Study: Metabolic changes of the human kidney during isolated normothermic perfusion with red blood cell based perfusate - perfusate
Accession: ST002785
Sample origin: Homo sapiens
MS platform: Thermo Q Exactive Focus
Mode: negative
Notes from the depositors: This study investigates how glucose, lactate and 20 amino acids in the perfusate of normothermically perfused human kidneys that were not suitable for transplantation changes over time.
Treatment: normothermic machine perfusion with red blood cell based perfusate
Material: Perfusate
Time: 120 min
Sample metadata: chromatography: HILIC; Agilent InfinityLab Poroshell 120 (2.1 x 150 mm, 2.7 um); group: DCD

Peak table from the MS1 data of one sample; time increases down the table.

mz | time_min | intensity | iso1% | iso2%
166.022 | 2.01 | 1.2e5 | - | -
280.992 | 2.01 | 1.2e5 | - | -
329.922 | 2.01 | 1.1e5 | - | -
337.205 | 2.01 | 9.8e4 | - | -
315.041 | 2.01 | 9.7e4 | - | -
215.033 | 2.01 | 9.4e4 | - | -
300.376 | 2.01 | 8.8e4 | - | -
152.002 | 2.01 | 8.3e4 | - | -
169.063 | 2.01 | 8.1e4 | - | -
292.344 | 2.01 | 7.6e4 | - | -
338.961 | 2.01 | 7.5e4 | - | -
377.450 | 2.01 | 7.4e4 | - | -
538.641 | 2.01 | 6.9e4 | - | -
541.456 | 2.01 | 6.3e4 | - | -
287.222 | 2.01 | 5.4e4 | - | -
250.112 | 2.01 | 5.1e4 | - | -
285.134 | 2.01 | 4.8e4 | - | -
131.957 | 2.01 | 4.5e4 | - | -
157.976 | 2.01 | 4.1e4 | - | -
413.253 | 2.01 | 4.0e4 | - | -
179.082 | 2.01 | 3.8e4 | - | -
226.007 | 2.01 | 3.6e4 | - | -
394.867 | 2.01 | 3.5e4 | - | -
202.051 | 2.01 | 3.3e4 | - | -
175.024 | 2.01 | 3.2e4 | - | -
609.140 | 2.01 | 3.1e4 | - | -
132.954 | 2.02 | 2.7e5 | - | -
290.348 | 2.02 | 2.3e5 | - | -
213.186 | 2.02 | 2.2e5 | - | -
225.186 | 2.02 | 2.0e5 | - | -
239.095 | 2.02 | 1.7e5 | 22 | -
336.374 | 2.02 | 1.6e5 | - | -
313.386 | 2.02 | 1.5e5 | - | -
312.329 | 2.02 | 1.1e5 | - | -
187.097 | 2.02 | 1.0e5 | - | -
399.348 | 2.02 | 7.5e4 | - | -
251.352 | 2.02 | 7.4e4 | - | -
214.047 | 2.02 | 6.5e4 | - | -
238.343 | 2.02 | 6.3e4 | - | -
173.082 | 2.02 | 6.2e4 | - | -
437.972 | 2.02 | 6.1e4 | - | -
289.341 | 2.02 | 6.0e4 | - | -
425.363 | 2.02 | 6.0e4 | - | -
397.332 | 2.02 | 5.2e4 | - | -
313.238 | 2.02 | 4.6e4 | - | -
187.028 | 2.02 | 4.3e4 | - | -
197.031 | 2.02 | 3.9e4 | - | -
380.013 | 2.03 | 2.8e5 | - | -
297.243 | 2.03 | 2.3e5 | - | -
225.111 | 2.03 | 1.4e5 | - | -
272.063 | 2.03 | 1.1e5 | - | -
326.048 | 2.03 | 7.2e4 | - | -
248.080 | 2.03 | 6.7e4 | - | -
201.066 | 2.03 | 6.3e4 | - | -
299.222 | 2.03 | 4.7e4 | - | -
197.038 | 2.03 | 4.2e4 | - | -
205.124 | 2.03 | 3.8e4 | - | -
369.300 | 2.03 | 3.6e4 | - | -
382.010 | 2.03 | 2.1e5 | - | -
145.050 | 2.03 | 1.1e5 | - | -
241.012 | 2.03 | 7.2e4 | - | -
203.129 | 2.03 | 6.4e4 | - | -
131.010 | 2.03 | 5.1e4 | - | -
384.007 | 2.03 | 5.0e4 | - | -
233.918 | 2.03 | 5.0e4 | - | -
222.315 | 2.03 | 4.4e4 | - | -
266.804 | 2.03 | 3.8e4 | - | -
197.154 | 2.03 | 3.7e4 | - | -
152.884 | 2.04 | 2.0e5 | - | -
150.886 | 2.04 | 2.0e5 | - | -
121.944 | 2.04 | 1.9e5 | - | -
185.154 | 2.04 | 1.3e5 | - | -
163.896 | 2.04 | 1.1e5 | - | -
108.902 | 2.04 | 8.7e4 | - | -
154.881 | 2.04 | 7.4e4 | - | -
439.969 | 2.04 | 7.3e4 | - | -
217.854 | 2.04 | 5.4e4 | - | -
150.075 | 2.04 | 4.3e4 | - | -
258.991 | 2.04 | 3.2e4 | - | -
214.022 | 2.04 | 1.8e5 | - | -
248.973 | 2.04 | 1.7e5 | - | -
165.894 | 2.04 | 1.2e5 | - | -
183.139 | 2.04 | 9.3e4 | - | -
299.259 | 2.04 | 7.5e4 | - | -
210.842 | 2.04 | 7.1e4 | - | -
178.844 | 2.04 | 6.8e4 | - | -
269.212 | 2.04 | 6.5e4 | - | -
256.994 | 2.04 | 6.1e4 | - | -
110.899 | 2.04 | 5.4e4 | - | -
164.091 | 2.04 | 4.6e4 | - | -
212.839 | 2.04 | 4.4e4 | - | -
231.921 | 2.04 | 3.9e4 | - | -
131.060 | 2.04 | 3.2e4 | - | -
206.792 | 2.04 | 3.0e4 | - | -
169.123 | 2.05 | 9.5e4 | - | -
201.149 | 2.05 | 8.3e4 | - | -
217.144 | 2.05 | 4.7e4 | - | -
270.798 | 2.05 | 3.4e4 | - | -
362.041 | 2.05 | 3.4e4 | - | -
243.009 | 2.05 | 3.0e4 | - | -
